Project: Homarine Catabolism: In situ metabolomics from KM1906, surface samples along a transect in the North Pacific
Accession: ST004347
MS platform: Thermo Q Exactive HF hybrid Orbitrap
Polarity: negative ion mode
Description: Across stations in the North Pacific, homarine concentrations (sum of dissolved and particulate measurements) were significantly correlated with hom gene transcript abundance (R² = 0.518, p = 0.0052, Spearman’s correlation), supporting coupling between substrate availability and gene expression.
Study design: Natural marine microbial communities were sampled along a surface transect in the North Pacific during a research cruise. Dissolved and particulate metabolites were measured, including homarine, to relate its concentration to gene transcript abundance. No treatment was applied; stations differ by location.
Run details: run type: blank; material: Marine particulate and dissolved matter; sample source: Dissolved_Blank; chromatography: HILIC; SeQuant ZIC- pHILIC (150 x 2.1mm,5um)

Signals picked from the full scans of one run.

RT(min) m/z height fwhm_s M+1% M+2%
1.00 227.160 1.0e5 18 - -
1.00 188.939 8.3e4 79 - -
1.00 238.127 7.8e4 17 - -
1.00 117.928 6.5e4 18 - -
1.00 155.070 4.3e4 8 - -
1.01 61.115 1.7e5 12 - -
1.01 258.921 8.3e4 8 - -
1.01 61.036 7.2e4 10 - -
1.03 91.029 2.4e5 13 - -
1.03 120.056 1.3e5 6 - -
1.03 154.086 1.3e5 58 - -
1.03 150.066 1.1e5 12 - -
1.03 92.024 1.1e5 9 - -
1.03 100.039 8.8e4 35 - -
1.03 124.050 7.1e4 7 - -
1.05 228.932 5.5e4 18 - -
1.06 208.934 6.8e4 17 - -
1.06 143.070 6.1e4 11 - -
1.09 145.051 1.7e5 6 - -
1.09 105.045 1.6e5 7 - -
1.09 130.040 1.5e5 6 - -
1.09 134.035 1.5e5 16 - -
1.09 118.040 1.2e5 7 - -
1.09 171.067 1.1e5 7 - -
1.09 121.051 1.0e5 10 - -
1.09 133.051 8.6e4 10 - -
1.09 95.024 4.3e4 8 - -
1.11 183.102 5.9e4 34 - -
1.12 169.098 7.5e4 27 - -
1.14 91.980 6.0e4 12 - -
1.15 82.029 1.5e5 9 - -
1.15 86.024 1.5e5 26 - -
1.15 136.051 8.7e4 12 - -
1.17 111.019 7.6e4 30 - -
1.17 157.011 6.7e4 5 - -
1.17 134.972 6.3e4 11 - -
1.19 61.001 3.0e5 6 - -
1.19 61.115 1.8e5 5 - -
1.19 135.970 9.7e4 87 - -
1.19 144.975 5.4e4 5 - -
